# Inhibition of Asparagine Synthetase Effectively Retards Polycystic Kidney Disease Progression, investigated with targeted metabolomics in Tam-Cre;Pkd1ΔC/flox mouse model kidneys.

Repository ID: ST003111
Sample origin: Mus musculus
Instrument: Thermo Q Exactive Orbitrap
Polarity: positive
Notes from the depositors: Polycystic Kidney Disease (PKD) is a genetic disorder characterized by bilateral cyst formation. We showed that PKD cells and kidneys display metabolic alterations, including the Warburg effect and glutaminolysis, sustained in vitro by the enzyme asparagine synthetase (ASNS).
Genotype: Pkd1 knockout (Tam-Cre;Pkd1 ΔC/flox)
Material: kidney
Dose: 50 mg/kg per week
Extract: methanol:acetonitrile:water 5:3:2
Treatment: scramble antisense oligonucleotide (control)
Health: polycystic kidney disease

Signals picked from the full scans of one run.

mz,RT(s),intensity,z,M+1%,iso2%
98.512,274,1.7e7,1,0,-
113.964,275,3.3e6,-,-,-
110.020,275,5.1e6,-,-,-
89.507,276,9.1e6,-,-,-
98.512,277,1.7e7,-,-,-
98.512,278,1.6e7,-,-,-
113.964,278,2.9e6,-,-,-
99.513,278,2.2e6,-,-,-
113.964,280,2.8e6,-,-,-
110.020,280,3.9e6,1,1,-
98.512,280,1.5e7,-,-,-
141.959,282,3.2e6,-,-,-
99.512,282,2.3e6,-,-,-
98.512,284,1.5e7,-,-,-
89.507,284,7.2e6,-,-,-
89.507,285,7.5e6,-,-,-
89.507,285,7.0e6,-,-,-
98.512,286,1.4e7,-,-,-
89.507,286,7.5e6,-,-,-
110.020,287,3.1e6,-,-,-
113.964,288,2.5e6,-,-,-
89.507,288,7.3e6,-,-,-
98.512,290,1.4e7,-,-,-
89.507,290,6.9e6,-,-,-
113.964,290,2.4e6,-,-,-
89.507,291,7.2e6,-,-,-
98.512,291,1.4e7,-,-,-
98.512,292,1.4e7,-,-,-
89.507,292,6.5e6,-,-,-
98.512,295,1.3e7,-,-,-
110.020,295,2.9e6,-,-,-
113.964,295,2.4e6,-,-,-
98.512,296,1.3e7,-,-,-
141.959,296,3.1e6,-,-,-
98.512,296,1.3e7,-,-,-
98.512,297,1.3e7,-,-,-
98.512,298,1.2e7,-,-,-
